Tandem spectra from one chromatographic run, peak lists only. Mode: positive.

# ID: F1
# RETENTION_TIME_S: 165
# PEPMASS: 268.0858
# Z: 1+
              Mass Relative intensity
          105.0339                  9
          171.0348                  6
          189.0456                  4
          227.0588                 52
          228.0651                  5
          245.0470                  8
          245.0694                100
          246.0721                 15
          263.0800                 57
          264.0873                  5
$$$$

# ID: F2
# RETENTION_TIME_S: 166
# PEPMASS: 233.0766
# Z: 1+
              Mass Relative intensity
           76.9721                  5
           84.9611                 17
           88.0227                  7
           99.9874                 52
          117.9979                 47
          176.9395                  8
          188.9711                 15
          206.9819                 28
          211.9863                  7
          233.0760                100
$$$$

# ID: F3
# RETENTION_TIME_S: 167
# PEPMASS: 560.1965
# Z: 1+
              Mass Relative intensity
          284.1345                  9
          316.1252                 10
          327.1176                 29
          328.1219                  9
          470.1646                100
          471.1746                 29
          472.1709                  6
          514.1559                 44
          515.1661                 10
          560.1961                 91
$$$$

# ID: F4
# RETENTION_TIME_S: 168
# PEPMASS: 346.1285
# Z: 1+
              Mass Relative intensity
          188.1066                  5
          214.0860                 28
          228.1017                 21
          229.1086                  5
          256.0964                 12
          300.0538                  5
          300.0863                100
          301.0897                 23
          318.0968                 32
          319.0997                  7
$$$$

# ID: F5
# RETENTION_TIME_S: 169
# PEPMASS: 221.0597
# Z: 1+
              Mass Relative intensity
           90.9772                 20
          119.0493                  7
          157.0170                 15
          163.0767                  2
          175.0277                100
          176.0334                  7
          178.1231                  9
          193.0383                 48
          198.0455                  4
          221.0617                  5
$$$$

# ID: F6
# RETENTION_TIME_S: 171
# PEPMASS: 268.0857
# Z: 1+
              Mass Relative intensity
          105.0349                  7
          171.0351                  5
          189.0440                  4
          209.0495                  3
          227.0587                 47
          245.0470                  7
          245.0694                100
          246.0730                 17
          263.0800                 60
          264.0875                  7
$$$$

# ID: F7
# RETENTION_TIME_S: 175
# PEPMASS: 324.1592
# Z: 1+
              Mass Relative intensity
           84.0816                  3
          115.0761                  3
          206.9307                  4
          217.1048                 10
          224.9415                  4
          245.0991                  3
          261.0434                  3
          288.1409                  3
          306.1488                100
          307.1516                 32
$$$$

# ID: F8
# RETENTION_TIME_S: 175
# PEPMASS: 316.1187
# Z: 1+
              Mass Relative intensity
           90.9785                  2
          105.0347                  4
          149.0597                 21
          150.0644                  3
          156.0126                  4
          211.9874                  2
          232.0470                  2
          232.9304                  4
          258.0782                  4
          316.1174                100
$$$$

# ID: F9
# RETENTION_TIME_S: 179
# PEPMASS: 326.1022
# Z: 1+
              Mass Relative intensity
           89.0608                  6
          226.0881                  3
          245.8354                  3
          247.1129                  3
          250.8241                  3
          254.0850                 29
          255.0867                  4
          298.0704                 73
          299.0785                 15
          326.1020                100
$$$$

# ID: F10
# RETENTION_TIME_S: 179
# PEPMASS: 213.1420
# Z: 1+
              Mass Relative intensity
           84.9603                 17
           88.0761                 12
          129.0479                 18
          145.0428                 30
          158.9297                  9
          176.9385                 12
          195.1345                 17
          197.1132                  7
          204.9366                  7
          213.1416                100
$$$$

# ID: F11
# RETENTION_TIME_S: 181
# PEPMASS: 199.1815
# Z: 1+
              Mass Relative intensity
           88.9690                 21
          100.0761                 47
          128.9508                100
          135.9454                 30
          140.0483                 18
          146.9612                 70
          153.9560                 23
          158.9615                 42
          176.9736                 16
          199.1806                 73
$$$$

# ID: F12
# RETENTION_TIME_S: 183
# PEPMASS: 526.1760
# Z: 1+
              Mass Relative intensity
          160.1143                  4
          251.1576                  4
          279.1173                  7
          280.1204                 12
          308.1570                  5
          311.1066                  4
          323.1436                  4
          498.1427                 11
          499.1562                  6
          526.1750                100
$$$$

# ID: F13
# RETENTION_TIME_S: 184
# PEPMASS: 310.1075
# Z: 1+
              Mass Relative intensity
           90.9778                  3
          123.0819                  3
          230.1419                  3
          238.0863                 27
          239.0920                  4
          243.0894                  3
          282.0750                 39
          283.0836                  4
          299.2440                  3
          310.1071                100
$$$$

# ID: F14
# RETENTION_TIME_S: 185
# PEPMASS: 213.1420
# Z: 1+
              Mass Relative intensity
           84.9603                 12
           88.0760                  8
          129.0479                 22
          133.1029                  7
          145.0428                 30
          158.9296                  6
          176.9384                 10
          195.1343                 17
          197.1133                  7
          213.1416                100
$$$$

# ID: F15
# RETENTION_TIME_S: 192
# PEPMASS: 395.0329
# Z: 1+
              Mass Relative intensity
          349.0335                  9
          355.0428                  6
          367.0378                 61
          368.0403                 11
          369.0359                  4
          370.0316                 10
          384.9778                  3
          385.0485                100
          386.0512                 22
          387.0475                  7
$$$$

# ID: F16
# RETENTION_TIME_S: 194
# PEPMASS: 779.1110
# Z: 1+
              Mass Relative intensity
          333.0623                 53
          334.0648                  7
          335.0632                  2
          355.0042                  4
          355.0444                100
          356.0468                 14
          357.0463                  2
$$$$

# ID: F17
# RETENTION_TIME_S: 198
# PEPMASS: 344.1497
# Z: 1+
              Mass Relative intensity
          163.0775                  6
          226.1257                  9
          254.1212                  9
          268.0964                 54
          269.0992                 12
          286.1070                 25
          298.0749                  9
          298.1117                 10
          316.0810                100
          317.0847                 21
$$$$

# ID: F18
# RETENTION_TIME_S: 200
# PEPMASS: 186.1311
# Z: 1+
              Mass Relative intensity
           75.0267                 18
           79.0216                 37
           84.9603                 17
           88.0220                 28
           93.0371                 45
           95.0163                 29
          107.0526                 12
          145.1040                 22
          163.1147                100
          163.9403                 11
$$$$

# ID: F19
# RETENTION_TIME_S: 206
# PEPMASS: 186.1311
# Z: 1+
              Mass Relative intensity
           75.0267                 20
           79.0216                 39
           84.9602                 17
           88.0220                 21
           93.0371                 45
           95.0164                 25
          107.0527                 12
          145.1043                 20
          163.1147                100
          163.9404                 10
$$$$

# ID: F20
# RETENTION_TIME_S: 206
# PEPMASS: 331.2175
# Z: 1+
              Mass Relative intensity
          105.0082                  1
          149.0597                 16
          161.1003                  1
          229.8944                  1
          301.1757                  1
          316.1999                  1
          331.2167                100
$$$$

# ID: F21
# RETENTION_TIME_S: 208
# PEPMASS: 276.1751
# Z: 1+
              Mass Relative intensity
           84.0821                 37
           99.9874                 46
          117.9992                 37
          168.9935                 29
          188.9702                 12
          206.9817                 24
          211.9871                 41
          213.9249                 10
          229.9980                 37
          276.1751                100
$$$$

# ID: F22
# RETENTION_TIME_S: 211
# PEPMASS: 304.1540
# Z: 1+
              Mass Relative intensity
           90.9776                 14
          194.9429                  7
          218.9609                  6
          230.0811                 66
          231.0877                  9
          258.1165                 20
          276.1272                 49
          277.1311                 18
          287.1568                  8
          304.1533                100
$$$$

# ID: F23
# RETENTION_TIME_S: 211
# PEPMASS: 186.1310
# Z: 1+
              Mass Relative intensity
           75.0267                 19
           79.0216                 43
           84.9602                 18
           88.0221                 26
           93.0371                 51
           95.0163                 32
          107.0526                 13
          145.1041                 24
          163.1148                100
          164.1173                 15
$$$$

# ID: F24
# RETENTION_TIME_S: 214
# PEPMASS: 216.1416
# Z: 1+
              Mass Relative intensity
           92.0538                 13
          119.8598                  2
          130.0336                  5
          155.0711                  3
          157.0278                 13
          176.1485                 10
          184.9578                  3
          194.9418                 25
          212.9545                  9
          216.1414                100
$$$$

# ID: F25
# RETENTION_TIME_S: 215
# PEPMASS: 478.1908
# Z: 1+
              Mass Relative intensity
          200.0164                  4
          200.1087                  7
          255.8338                  4
          277.1383                  5
          291.1535                 24
          292.1565                100
          293.1660                 25
          323.1440                 20
          461.9377                  5
          478.1900                 88
$$$$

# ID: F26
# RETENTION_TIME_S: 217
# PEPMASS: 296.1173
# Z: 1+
              Mass Relative intensity
          204.9348                  5
          232.9281                 39
          250.9385                 34
          255.0906                 42
          256.0955                  6
          273.1009                 89
          274.1068                  9
          291.0815                  5
          291.1111                100
          292.1197                 14
$$$$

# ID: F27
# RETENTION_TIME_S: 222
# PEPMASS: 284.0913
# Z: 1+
              Mass Relative intensity
           81.0709                  2
           89.0611                  7
           92.0507                  7
          108.0449                 14
          133.0870                  2
          156.0112                 51
          157.0157                  2
          228.1049                  6
          239.1504                  3
          284.0912                100
$$$$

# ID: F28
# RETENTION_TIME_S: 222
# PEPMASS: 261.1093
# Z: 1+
              Mass Relative intensity
           90.9779                 28
          149.0250                 21
          154.9679                  5
          175.0285                  7
          258.0021                  4
          261.1083                100
$$$$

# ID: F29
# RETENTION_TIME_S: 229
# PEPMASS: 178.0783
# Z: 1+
              Mass Relative intensity
           88.0229                  6
           91.0546                 30
          119.0493                100
          120.0524                 11
          121.0653                  3
          147.0456                  6
          155.9764                  5
          161.0620                  4
          172.9546                  5
          178.0776                 52
$$$$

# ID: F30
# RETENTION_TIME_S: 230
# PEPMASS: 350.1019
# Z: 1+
              Mass Relative intensity
           90.9780                  3
          123.1044                  1
          263.1207                  1
          322.0697                  1
          334.1042                  8
          350.0995                100
$$$$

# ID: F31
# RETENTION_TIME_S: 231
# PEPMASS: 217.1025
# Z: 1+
              Mass Relative intensity
           80.9488                  3
           92.0540                  3
          130.0327                  4
          131.0860                  3
          160.9830                  3
          172.9544                 17
          190.9539                  4
          194.9460                 11
          203.0878                 18
          217.1040                100
$$$$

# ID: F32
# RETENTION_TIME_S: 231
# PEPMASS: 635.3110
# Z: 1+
              Mass Relative intensity
           91.0555                  7
          105.0712                  6
          117.0713                  5
          233.1360                 10
          234.1384                  2
          270.7986                  1
          278.1901                100
          279.1935                 25
          312.1224                 20
          313.1287                  2
$$$$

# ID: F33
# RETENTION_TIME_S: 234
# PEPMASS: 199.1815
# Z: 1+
              Mass Relative intensity
           88.9689                 19
          100.0761                 48
          128.9508                100
          135.9453                 32
          140.0468                 19
          146.9613                 68
          153.9557                 25
          158.9613                 33
          176.9739                 15
          199.1807                 60
$$$$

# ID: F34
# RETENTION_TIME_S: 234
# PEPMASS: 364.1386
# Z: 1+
              Mass Relative intensity
          149.0242                  4
          206.9321                 17
          217.1130                  6
          218.1173                100
          219.1229                  8
          224.9426                 16
          318.1363                  4
          346.1312                  6
$$$$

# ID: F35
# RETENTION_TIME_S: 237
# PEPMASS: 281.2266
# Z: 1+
              Mass Relative intensity
           89.0608                  5
           91.0553                  2
           92.0586                  2
          105.0713                  3
          106.0742                  3
          118.0743                  2
          119.0786                  2
          235.1433                  8
          263.1657                  2
          281.2261                100
$$$$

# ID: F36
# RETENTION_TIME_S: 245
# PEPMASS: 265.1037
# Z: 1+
              Mass Relative intensity
           95.0863                 71
           97.0659                 45
          109.1024                 60
          117.1215                 49
          219.0927                 83
          220.9080                100
          225.0449                 58
          234.1500                 64
          237.1039                 98
          249.1496                 91
$$$$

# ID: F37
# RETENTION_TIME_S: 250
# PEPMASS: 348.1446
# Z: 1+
              Mass Relative intensity
           78.8706                  1
          147.9053                  1
          155.1569                  1
          162.0928                  2
          190.1220                 14
          205.0971                  2
          218.1172                100
          219.1207                 18
          297.1040                  2
          348.1487                  6
$$$$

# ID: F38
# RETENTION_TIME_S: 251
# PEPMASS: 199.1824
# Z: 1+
              Mass Relative intensity
           83.0868                 17
           88.9696                 17
           95.0867                 16
          100.0762                 44
          128.9508                100
          135.9454                 29
          146.9613                 66
          153.9557                 23
          158.9614                 23
          199.1806                 67
$$$$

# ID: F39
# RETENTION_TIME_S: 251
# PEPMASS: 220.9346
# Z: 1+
              Mass Relative intensity
           90.9772                100
           91.0553                  9
          119.0492                 42
          135.0452                  9
          163.0404                 17
          163.0779                 17
          175.0296                 13
          175.9645                  6
          178.1226                 39
          193.1612                  9
$$$$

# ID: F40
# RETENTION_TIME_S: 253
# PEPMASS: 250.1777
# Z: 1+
              Mass Relative intensity
           80.9489                  2
          123.0814                  1
          135.1184                  1
          135.1347                  1
          175.1132                  1
          191.1078                  1
          226.9553                  1
          233.1567                  2
          250.1775                100
$$$$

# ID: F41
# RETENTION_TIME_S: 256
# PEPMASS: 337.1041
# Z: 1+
              Mass Relative intensity
          105.0716                  5
          149.0717                 11
          149.0968                 15
          273.1511                 10
          293.1140                  6
          296.1558                  9
          322.2722                  6
          337.1036                100
$$$$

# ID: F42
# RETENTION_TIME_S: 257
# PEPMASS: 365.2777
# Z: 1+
              Mass Relative intensity
           90.9780                 32
          126.0527                 70
          206.9308                 20
          224.9422                 14
          240.2335                 17
          262.2175                 47
          301.1334                 29
          307.2764                 44
          319.1478                 40
          365.2757                100
$$$$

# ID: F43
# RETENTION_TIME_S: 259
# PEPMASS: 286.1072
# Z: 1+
              Mass Relative intensity
          108.0458                  4
          109.1024                  4
          113.0611                 16
          156.0132                 17
          159.0216                  5
          199.1134                  4
          215.0860                  5
          268.0963                100
          269.0992                 24
          286.1071                 54
$$$$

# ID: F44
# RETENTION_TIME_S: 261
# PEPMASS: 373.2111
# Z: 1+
              Mass Relative intensity
          161.0609                  3
          189.0924                  3
          217.1247                  4
          268.0964                100
          269.0996                 25
          271.1371                  3
          286.1070                 51
          287.1109                 18
          300.1221                 19
          327.1961                 10
$$$$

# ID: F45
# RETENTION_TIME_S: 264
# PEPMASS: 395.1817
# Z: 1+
              Mass Relative intensity
           78.0574                  3
          117.1508                  4
          118.0865                100
          146.9625                  4
          279.9684                  4
          379.1901                  5
          379.3189                  4
          395.1823                 65
$$$$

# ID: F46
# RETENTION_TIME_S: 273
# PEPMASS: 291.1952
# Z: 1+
              Mass Relative intensity
           93.0709                 19
           95.0866                 18
          105.0713                 13
          107.0866                 19
          242.2509                 56
          247.0864                 14
          247.1708                 15
          273.1890                 16
          275.1678                 19
          291.1992                100
$$$$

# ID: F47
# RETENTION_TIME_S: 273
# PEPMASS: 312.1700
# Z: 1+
              Mass Relative intensity
          148.0879                  5
          192.9126                  5
          266.0806                 36
          266.9141                  5
          267.0862                 14
          267.1121                100
          268.1196                 16
          269.1205                  6
          284.0918                 34
          295.1944                  7
$$$$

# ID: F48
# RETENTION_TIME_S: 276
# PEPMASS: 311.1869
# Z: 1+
              Mass Relative intensity
          153.0565                 10
          156.0131                 11
          156.0766                 20
          209.1170                100
          210.1210                 15
          237.1115                 71
          238.1153                 15
          255.1266                 13
          266.0807                 29
          284.0916                 25
$$$$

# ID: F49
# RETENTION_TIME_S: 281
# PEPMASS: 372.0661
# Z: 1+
              Mass Relative intensity
           89.0611                  3
           90.9778                  3
           98.9845                 14
          133.0867                  3
          268.0704                  5
          268.0965                100
          269.0999                 15
          286.1067                 43
          287.1137                  3
          314.1382                 20
$$$$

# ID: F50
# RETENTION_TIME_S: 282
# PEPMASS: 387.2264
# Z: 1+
              Mass Relative intensity
           75.1010                  4
          268.0576                  3
          268.0696                  5
          268.0965                100
          269.0998                 21
          286.0789                  2
          286.1071                 48
          287.1102                 12
          314.1390                 16
          315.1467                  4
$$$$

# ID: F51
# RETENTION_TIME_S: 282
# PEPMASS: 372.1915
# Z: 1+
              Mass Relative intensity
          164.0832                 35
          268.0703                  5
          268.0964                100
          269.0999                 13
          286.1070                 49
          287.1154                 10
          314.1390                 23
          333.1177                 22
          342.1170                 16
          356.2042                  9
$$$$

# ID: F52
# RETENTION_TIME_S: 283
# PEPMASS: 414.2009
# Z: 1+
              Mass Relative intensity
          101.0713                 50
          119.0872                 20
          268.0965                100
          269.1002                 19
          286.1067                 41
          316.0849                 22
          342.0418                 14
          370.0733                 82
          371.0771                 19
          398.0904                 68
$$$$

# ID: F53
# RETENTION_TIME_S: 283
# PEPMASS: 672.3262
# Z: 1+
              Mass Relative intensity
          268.0964                100
          269.0996                 19
          270.1025                  1
          286.1069                 41
          287.1101                  9
          314.1381                 42
          315.1414                 10
$$$$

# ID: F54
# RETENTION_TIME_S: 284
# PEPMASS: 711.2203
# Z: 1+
              Mass Relative intensity
          316.0851                 16
          317.0887                  3
          334.0955                  6
          346.0958                  3
          360.0742                  3
          370.0594                  7
          398.0906                100
          399.0937                 23
          416.1011                 33
          417.1044                  8
$$$$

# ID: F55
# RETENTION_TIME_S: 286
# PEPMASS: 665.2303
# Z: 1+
              Mass Relative intensity
          336.1199                 23
          337.1231                  5
          352.0934                100
          353.0573                  1
          353.1039                 22
          354.0941                  6
$$$$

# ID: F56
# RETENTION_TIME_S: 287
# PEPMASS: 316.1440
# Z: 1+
              Mass Relative intensity
          185.1150                  1
          213.1101                  2
          268.0965                 15
          269.0997                100
          270.1022                 27
          271.1046                  3
          286.1069                  7
          287.1102                 49
          288.1126                 14
          289.1151                  2
$$$$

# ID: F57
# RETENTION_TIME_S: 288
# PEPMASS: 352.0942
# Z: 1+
              Mass Relative intensity
          230.1435                 33
          268.0965                 45
          305.0833                 12
          314.0916                 17
          316.0907                 17
          319.0971                 28
          328.1016                 36
          333.1121                100
          336.1241                  6
          342.1174                 67
$$$$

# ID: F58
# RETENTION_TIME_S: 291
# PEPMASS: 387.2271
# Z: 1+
              Mass Relative intensity
          115.0882                 27
          268.0699                  5
          268.0965                100
          269.0993                 22
          286.1070                 44
          287.1154                 11
          297.1533                  9
          314.1383                 21
          315.1479                  4
          331.1342                  4
$$$$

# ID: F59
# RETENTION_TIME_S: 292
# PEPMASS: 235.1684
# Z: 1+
              Mass Relative intensity
           81.0708                 11
           95.0870                 20
           99.9885                 28
          117.9992                 35
          121.1024                  8
          188.9702                  8
          190.9888                  8
          206.9816                 20
          213.9246                  8
          235.1684                100
$$$$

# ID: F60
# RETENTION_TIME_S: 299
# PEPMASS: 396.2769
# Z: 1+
              Mass Relative intensity
           85.0661                 10
           90.9777                  3
          118.0878                  3
          206.9756                  3
          209.1555                  2
          287.2042                 12
          333.2112                  4
          379.3135                100
          380.3229                 17
$$$$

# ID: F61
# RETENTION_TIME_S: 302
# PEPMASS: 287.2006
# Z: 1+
              Mass Relative intensity
           90.9771                 25
          109.1025                 12
          123.0441                 20
          124.0883                 13
          227.1460                 13
          247.1687                 28
          259.2049                 42
          269.1936                 18
          271.1730                 21
          287.2048                100
$$$$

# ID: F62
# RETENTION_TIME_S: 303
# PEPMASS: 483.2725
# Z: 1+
              Mass Relative intensity
           81.0710                 11
           83.0868                 11
           95.0869                 10
           97.1021                  5
          109.1024                  4
          121.1027                  9
          135.1179                  8
          311.2576                100
          312.2606                 26
          483.2715                 58
$$$$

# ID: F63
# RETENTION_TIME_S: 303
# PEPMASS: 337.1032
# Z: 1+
              Mass Relative intensity
           89.0608                 16
           95.0866                 10
          109.1026                 17
          123.1184                 19
          135.1180                  9
          149.0726                 16
          257.2256                 42
          303.2313                100
          308.0891                 34
          309.0971                 17
$$$$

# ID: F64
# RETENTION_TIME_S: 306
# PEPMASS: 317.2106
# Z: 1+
              Mass Relative intensity
           95.0869                 43
          109.1029                 41
          135.1185                 38
          221.1205                 40
          270.1038                 55
          271.1083                 42
          271.2097                100
          273.1891                 51
          299.2051                 72
          301.1841                 50
$$$$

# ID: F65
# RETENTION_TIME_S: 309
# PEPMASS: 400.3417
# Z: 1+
              Mass Relative intensity
          116.0708                  6
          172.1331                100
          173.1366                 12
          284.2581                 79
          285.2611                 17
          296.2943                 10
          297.2990                  8
          311.2948                 15
          355.1878                  7
          400.3410                 89
$$$$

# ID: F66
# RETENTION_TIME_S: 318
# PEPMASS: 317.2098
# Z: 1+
              Mass Relative intensity
          109.1027                  9
          231.1377                 20
          271.2100                 12
          273.1888                  6
          277.2199                  7
          285.1901                  7
          299.2055                  7
          301.1843                 28
          301.2197                 10
          317.2095                100
$$$$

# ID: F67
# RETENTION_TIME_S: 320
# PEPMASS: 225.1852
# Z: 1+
              Mass Relative intensity
           81.0704                 39
           83.0861                 37
           85.0289                 84
           90.9771                 34
           95.0859                 57
          105.0338                 47
          109.1015                 51
          113.0600                 65
          119.0493                 61
          225.1882                100
$$$$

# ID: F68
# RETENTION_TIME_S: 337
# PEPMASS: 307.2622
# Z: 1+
              Mass Relative intensity
           81.0705                 87
           83.0861                 43
           95.0859                100
           97.1016                 47
          109.1015                 82
          121.1014                 53
          123.1169                 50
          135.1169                 40
          271.2412                 43
          289.2515                 55
$$$$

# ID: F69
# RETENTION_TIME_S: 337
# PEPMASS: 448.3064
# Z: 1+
              Mass Relative intensity
          145.0647                 34
          201.1273                100
          202.1306                 18
          257.1897                 17
          273.1482                 18
          301.1431                 21
          319.1537                 55
          320.1570                 14
          375.2163                 59
          376.2196                 17
$$$$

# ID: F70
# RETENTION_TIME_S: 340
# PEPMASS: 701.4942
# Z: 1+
              Mass Relative intensity
           90.9771                 49
          327.2267                100
          328.2302                 21
          329.2336                  2
          351.2509                  2
          373.2322                100
          374.2356                 23
          375.2392                  2
$$$$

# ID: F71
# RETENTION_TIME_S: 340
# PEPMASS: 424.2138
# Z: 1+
              Mass Relative intensity
          333.1507                  6
          335.1664                 32
          336.1686                  8
          337.1819                100
          338.1852                 28
          339.1860                  4
          353.1768                  6
          355.1926                 82
          356.1960                 24
          378.2079                  4
$$$$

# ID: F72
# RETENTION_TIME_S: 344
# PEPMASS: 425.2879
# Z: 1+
              Mass Relative intensity
           95.0871                  4
          112.0885                  7
          315.1201                  6
          337.1818                  6
          338.1920                  5
          355.1989                  4
          356.2029                  5
          371.3002                  4
          381.2498                  5
          425.2859                100
$$$$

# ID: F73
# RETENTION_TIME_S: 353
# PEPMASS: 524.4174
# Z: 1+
              Mass Relative intensity
           85.0772                 13
           85.1026                 20
           89.0613                100
          133.0880                 57
          177.1152                 15
          283.1761                 27
          381.3346                 15
          479.2972                  7
          479.4037                 20
          495.8397                  6
$$$$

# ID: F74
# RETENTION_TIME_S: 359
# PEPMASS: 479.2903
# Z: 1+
              Mass Relative intensity
           89.0611                 35
          109.1026                 23
          121.1028                 26
          139.0883                 31
          140.0724                 26
          183.0789                 29
          439.3251                 27
          461.2820                 36
          462.2921                 24
          479.2881                100
$$$$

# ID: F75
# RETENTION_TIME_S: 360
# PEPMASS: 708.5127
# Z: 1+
              Mass Relative intensity
          383.1402                 27
          439.2028                 53
          495.2652                100
          496.2688                 42
          551.3277                 41
          552.3322                 21
          607.3908                 39
          608.3937                 25
          663.4532                 37
          664.4597                 23
$$$$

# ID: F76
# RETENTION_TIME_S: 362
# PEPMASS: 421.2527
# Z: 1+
              Mass Relative intensity
          335.1666                 20
          337.1820                 28
          339.1970                 14
          355.1927                 25
          357.2083                100
          358.2111                 27
          359.2099                 18
          375.2184                 48
          376.2241                 11
          377.2218                 10
$$$$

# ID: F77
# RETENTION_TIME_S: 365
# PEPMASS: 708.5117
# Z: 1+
              Mass Relative intensity
          383.1402                 26
          439.2029                 54
          495.2653                100
          496.2688                 40
          551.3278                 53
          552.3314                 25
          607.3904                 55
          608.3938                 30
          663.4529                 45
          664.4563                 29
$$$$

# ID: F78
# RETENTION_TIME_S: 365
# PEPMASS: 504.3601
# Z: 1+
              Mass Relative intensity
          235.0511                 30
          291.1141                 54
          292.1177                 16
          347.1766                100
          348.1790                 28
          403.2387                 45
          404.2415                 17
          459.3015                 23
          460.3155                 11
          504.3648                 12
$$$$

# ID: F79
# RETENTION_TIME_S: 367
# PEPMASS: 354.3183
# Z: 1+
              Mass Relative intensity
           75.0274                 25
           79.0216                 33
           93.0371                 49
           95.0163                100
          117.0733                 50
          131.0887                 59
          308.9009                 25
          313.2925                 44
          331.3022                 69
          332.3113                 18
$$$$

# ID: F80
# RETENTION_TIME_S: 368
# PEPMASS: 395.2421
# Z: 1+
              Mass Relative intensity
           85.0772                  4
           95.0866                  5
           97.1027                  4
          110.0725                 13
          112.0880                  4
          303.2343                 15
          349.2346                 38
          350.2420                 10
          372.1997                  3
          395.2406                100
$$$$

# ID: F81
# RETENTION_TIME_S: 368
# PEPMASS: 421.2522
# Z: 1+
              Mass Relative intensity
          189.0077                 12
          335.1734                 21
          337.1876                 16
          339.2031                 12
          355.1924                 23
          357.2082                100
          358.2114                 26
          359.2101                 20
          375.2176                 38
          377.2247                 10
$$$$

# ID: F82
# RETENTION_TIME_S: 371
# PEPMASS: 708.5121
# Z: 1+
              Mass Relative intensity
          383.1392                 32
          439.2022                 62
          440.2147                 23
          495.2649                100
          496.2682                 43
          551.3272                 51
          607.3926                 44
          608.4068                 25
          663.4539                 46
          664.4598                 30
$$$$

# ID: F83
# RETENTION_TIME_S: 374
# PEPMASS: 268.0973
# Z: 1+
              Mass Relative intensity
           89.0611                 24
           95.0869                 27
           98.9845                 94
          185.0029                 20
          188.0959                 20
          195.1254                 50
          212.1102                 11
          223.1194                 13
          227.1071                 22
          268.1007                100
$$$$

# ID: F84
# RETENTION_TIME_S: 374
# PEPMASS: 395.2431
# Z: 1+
              Mass Relative intensity
           85.0772                  6
           89.0615                  5
           95.0868                  6
          101.0609                  4
          110.0730                  6
          126.1031                  4
          303.2343                 10
          349.1975                 10
          349.2416                 47
          395.2400                100
$$$$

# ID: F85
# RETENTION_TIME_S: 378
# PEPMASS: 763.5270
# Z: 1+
              Mass Relative intensity
           87.0449                  4
          101.0720                  6
          115.0762                  3
          117.0925                 12
          135.8196                  2
          164.1735                  2
          175.1350                  4
          763.5254                100
$$$$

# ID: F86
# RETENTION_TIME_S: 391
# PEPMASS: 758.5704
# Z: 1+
              Mass Relative intensity
           81.0712                 17
           89.0611                  6
           95.0869                 12
          115.0768                  6
          117.0920                 11
          121.1020                  9
          161.1339                  6
          197.0807                100
          198.0854                  7
          226.9008                  7
$$$$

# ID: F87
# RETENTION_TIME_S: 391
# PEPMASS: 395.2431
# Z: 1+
              Mass Relative intensity
           81.0712                  8
           95.0867                  7
           97.1020                  8
          189.0077                  7
          331.1824                  7
          341.7086                  7
          349.2014                  8
          349.2414                 40
          379.2606                  6
          395.2422                100
$$$$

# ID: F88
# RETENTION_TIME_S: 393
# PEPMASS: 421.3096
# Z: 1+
              Mass Relative intensity
           89.0613                  1
           95.0867                  1
          110.0722                  1
          195.1244                  1
          309.1844                  6
          310.1931                  1
          357.2142                  1
          365.2470                 18
          366.2502                  6
          421.3094                100
$$$$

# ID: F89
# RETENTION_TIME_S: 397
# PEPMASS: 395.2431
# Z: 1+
              Mass Relative intensity
           81.0712                  8
           85.0769                  7
           95.0868                 12
          110.0724                  8
          112.0880                  8
          303.2337                  8
          331.1830                  9
          349.2410                 43
          350.2431                 12
          395.2419                100
$$$$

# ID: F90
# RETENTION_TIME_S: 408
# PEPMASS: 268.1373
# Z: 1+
              Mass Relative intensity
           89.0608                 22
           95.0869                 26
           98.9847                100
          133.0874                 28
          185.0022                 21
          186.0788                 19
          188.0956                 14
          195.1231                 56
          227.1076                 40
          268.1347                 33
$$$$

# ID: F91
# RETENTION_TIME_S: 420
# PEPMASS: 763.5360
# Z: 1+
              Mass Relative intensity
           87.0452                 12
          101.0722                 13
          115.0768                  7
          117.0918                 10
          190.1168                  6
          671.5328                 12
          717.5411                 31
          718.5345                 10
          758.9788                  7
          763.5296                100
$$$$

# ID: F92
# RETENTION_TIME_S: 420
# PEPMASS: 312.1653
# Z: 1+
              Mass Relative intensity
           85.0772                  5
           89.0603                 17
           91.0556                 11
          133.0874                 12
          149.0239                  4
          151.0988                  5
          239.1489                 27
          240.1550                  5
          268.0964                100
          286.1071                 49
$$$$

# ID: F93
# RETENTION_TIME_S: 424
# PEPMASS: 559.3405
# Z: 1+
              Mass Relative intensity
           95.0497                  7
          127.0212                  9
          128.9243                  9
          204.9537                 12
          222.9645                 86
          223.9677                  8
          279.0268                100
          280.0304                 14
          281.0235                  7
          335.0897                 15
$$$$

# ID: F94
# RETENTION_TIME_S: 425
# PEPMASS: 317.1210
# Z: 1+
              Mass Relative intensity
           80.9490                  9
           97.0775                  2
          110.0727                  4
          112.0881                  4
          113.0604                  4
          163.1001                  4
          172.9747                  3
          283.0735                  2
          317.1206                100
$$$$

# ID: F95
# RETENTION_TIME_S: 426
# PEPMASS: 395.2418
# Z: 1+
              Mass Relative intensity
           85.0770                  6
           90.9779                 21
          112.0879                  6
          158.9660                 23
          206.1216                 17
          331.1812                  8
          349.1967                 10
          349.2408                 38
          350.2449                  7
          395.2404                100
$$$$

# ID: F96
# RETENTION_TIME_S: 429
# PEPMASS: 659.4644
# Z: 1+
              Mass Relative intensity
           81.0711                  1
           95.0866                  1
          109.1025                  2
          121.1022                  1
          197.0807                 12
          198.0858                  1
          419.2538                  5
          491.2763                  4
          492.2866                  2
          659.4637                100
$$$$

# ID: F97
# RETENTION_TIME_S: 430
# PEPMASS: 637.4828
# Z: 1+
              Mass Relative intensity
          177.1297                 18
          233.1895                 59
          295.1693                 25
          349.2224                 22
          395.2284                 19
          433.2806                 21
          563.4092                 38
          564.4246                 18
          619.4717                100
          620.4737                 59
$$$$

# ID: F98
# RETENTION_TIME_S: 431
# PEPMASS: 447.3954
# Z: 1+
              Mass Relative intensity
           82.9898                100
           85.0771                  5
           85.1015                 47
           90.9775                  8
           99.1180                  5
          107.9678                  7
          110.0721                  7
          143.9889                  5
          158.9650                  6
          373.8895                  5
$$$$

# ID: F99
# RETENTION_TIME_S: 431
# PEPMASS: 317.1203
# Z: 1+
              Mass Relative intensity
           80.9491                 15
           82.9460                  5
           90.9781                  9
          110.0720                  3
          122.0731                  2
          149.0841                  2
          221.1138                  3
          301.1848                  3
          308.3181                  2
          317.1203                100
$$$$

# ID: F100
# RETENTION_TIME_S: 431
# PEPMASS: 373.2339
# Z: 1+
              Mass Relative intensity
           87.0926                  6
           90.9770                 76
          256.8626                  5
          295.2891                  5
          327.2267                100
          328.2354                 24
          373.2383                 28
$$$$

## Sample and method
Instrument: Orbitrap (Q-Exactive)
Study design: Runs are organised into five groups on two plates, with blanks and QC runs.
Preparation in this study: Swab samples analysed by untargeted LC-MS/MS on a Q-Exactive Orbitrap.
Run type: pooled QC
Repository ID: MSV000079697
